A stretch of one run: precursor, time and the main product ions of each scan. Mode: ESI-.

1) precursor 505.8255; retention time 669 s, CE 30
116.929 100
402.853 96
487.817 88
424.830 73
384.834 68
146.966 46
327.800 36
142.924 29
406.827 24
335.902 22
319.858 14
282.998 13
265.147 13

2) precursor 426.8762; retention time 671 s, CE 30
390.892 100
265.139 76
59.016 61
409.058 48
346.845 35
61.990 34
194.903 33
116.933 26
231.003 22
364.868 18
256.841 15
116.927 14
364.855 9
146.971 6
60.993 5

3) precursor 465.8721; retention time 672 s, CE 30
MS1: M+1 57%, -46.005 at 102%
362.894 100
447.865 53
318.884 38
384.884 37
403.861 35
380.828 30
194.902 24
305.830 13
274.886 12
61.989 11
43.000 11
429.952 9
403.888 8
127.982 8
362.915 8
119.949 6
318.899 5
304.818 5
127.975 5
429.936 3

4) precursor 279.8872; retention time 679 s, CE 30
61.988 100
176.896 43
194.904 39
116.930 5
159.883 4

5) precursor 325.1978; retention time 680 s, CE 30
183.011 100
59.015 49
239.070 43
61.987 42
265.151 34
221.904 33
119.020 30
267.138 27
248.971 26
239.834 26
253.088 18
187.035 15
263.098 9
248.983 9

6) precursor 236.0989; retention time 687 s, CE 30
61.988 100
79.957 20
203.102 14
151.076 11
120.060 10
221.114 9
221.132 8
122.025 8
116.933 6
164.045 6
223.175 5
119.018 5
225.260 5
208.147 5
165.052 4
177.091 4
107.087 4
227.008 3
225.033 3
222.945 3
222.771 3
59.014 3
177.128 3

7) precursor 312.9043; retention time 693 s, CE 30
91.022 100
188.940 62
258.913 46
74.989 41
276.896 34
264.978 33
61.987 29
276.875 27
280.214 26
258.935 25
95.953 20
226.276 15
223.855 15
226.074 8
222.946 8
78.919 5

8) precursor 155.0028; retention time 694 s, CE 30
59.014 100
76.970 7
136.938 7

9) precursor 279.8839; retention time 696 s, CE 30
61.988 100
176.895 35
194.905 16
159.897 4

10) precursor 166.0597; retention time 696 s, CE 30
108.023 100
136.052 72
92.026 68
150.012 57
151.028 57
45.994 34
119.050 34
61.990 25
80.917 23
121.030 21
68.993 21
118.031 19
75.992 18
78.044 17
82.033 16
76.967 16
120.023 13
91.054 13
122.027 12
68.017 12
106.064 11
93.033 10
92.051 10
91.022 10
90.052 10
149.010 9
121.020 8
95.977 7
57.976 5
41.999 5
138.015 4
41.003 3

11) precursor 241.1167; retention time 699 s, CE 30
225.023 100
61.988 23
157.121 19
41.998 18
84.013 18
223.030 16
96.963 15
170.086 14
74.990 13
178.889 11
135.047 10
113.001 9
99.044 8
196.910 8
141.078 7
127.076 6
59.015 6
84.047 3

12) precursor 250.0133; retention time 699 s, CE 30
234.117 100
235.120 88

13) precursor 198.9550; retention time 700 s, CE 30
180.982 100
116.928 50
183.013 38
43.001 33
184.021 33
136.865 31
78.969 25
59.012 24
180.946 21
99.922 19
61.989 19
135.045 18
162.932 17
138.937 17
150.010 16
93.036 15
136.917 15
156.893 13
41.997 13
66.009 12
79.957 12
76.972 11
120.020 11
85.029 11
83.051 9
44.998 7
171.979 7
162.968 7
139.897 6
57.032 6
84.008 5
81.033 5
79.962 5

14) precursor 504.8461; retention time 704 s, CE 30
383.847 100
486.805 76
468.843 73
146.964 66
116.928 41
424.827 40
401.847 39
383.835 26
61.987 23
338.789 9
265.144 8

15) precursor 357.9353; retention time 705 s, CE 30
61.988 100
258.922 44
240.917 4

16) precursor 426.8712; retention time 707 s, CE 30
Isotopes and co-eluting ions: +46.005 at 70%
59.014 100
390.902 86
116.933 59
297.887 54
294.895 53
225.950 51
222.281 51
61.987 47
223.758 46
302.866 43
228.904 38
229.061 38
228.153 37
226.138 37
201.907 35
153.030 31
146.963 30
260.041 30
224.209 26
222.077 25
225.932 19
228.956 9
225.786 9

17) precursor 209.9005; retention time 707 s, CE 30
139.039 100
95.049 44
61.989 44
78.958 24
41.998 17
138.034 13
114.937 7
164.893 5
67.055 4
165.901 4
80.964 3
101.963 3
195.103 3

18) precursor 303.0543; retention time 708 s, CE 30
116.929 100
61.989 98
248.988 58
223.105 35
196.972 32
125.024 32
179.000 25
200.968 20
59.014 20
146.968 17
41.998 9
240.959 7
43.001 6
140.999 5
126.930 5

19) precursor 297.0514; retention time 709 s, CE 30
281.016 100
59.013 40
264.978 37
119.017 34
149.008 30
264.988 29
278.822 22
183.010 22
61.991 16
223.022 16
135.038 15
116.923 11
96.959 11
198.033 10
190.905 7
125.094 6
190.943 4
183.018 4
177.895 4

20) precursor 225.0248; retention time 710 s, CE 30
59.013 100
153.126 38
149.009 18
61.992 7
97.034 5
129.092 5
140.998 5
42.000 4
110.020 4
225.027 4
66.010 4
68.998 4
165.052 4
162.034 4
143.106 3
137.059 3
129.102 3
126.996 3
57.976 3

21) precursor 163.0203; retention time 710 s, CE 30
61.989 100
116.920 7

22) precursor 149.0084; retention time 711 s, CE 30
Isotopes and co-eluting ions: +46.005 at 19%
61.988 100
63.992 41
121.032 40
59.015 29
107.050 23
92.025 20
106.040 16
77.039 14
65.039 12
74.995 10
120.025 8
92.035 7
66.007 6
57.977 6
74.990 5
65.999 4
93.040 4
65.020 3

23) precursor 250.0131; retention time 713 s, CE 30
235.125 100
61.988 95

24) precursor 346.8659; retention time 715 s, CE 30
248.975 100
222.928 32
246.906 14
204.924 13
284.905 12
265.157 12
178.936 11
240.254 9
96.964 7
328.919 7
61.990 6
59.015 5

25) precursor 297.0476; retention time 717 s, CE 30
264.983 100
149.011 75
227.054 42
61.989 40
119.018 37
228.152 30
281.019 30
209.023 29
260.933 27
59.016 25
224.787 24
221.959 24
226.899 18
226.273 18
225.750 18
223.984 18
222.127 18
183.010 16
96.959 16
79.958 14
41.998 13
228.851 12
226.141 12
224.187 12
80.967 11
216.880 8
72.993 7
260.891 7
253.259 6
223.026 6

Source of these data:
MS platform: ABI Sciex 6600 TripleTOF
Run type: pooled QC
Method: HILIC, negative mode
Run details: material: Holobiont; chromatography: HILIC; ACQUITY UPLC BEH Amide (100 x 2.1mm,1.7um); sample source: holobiont
Data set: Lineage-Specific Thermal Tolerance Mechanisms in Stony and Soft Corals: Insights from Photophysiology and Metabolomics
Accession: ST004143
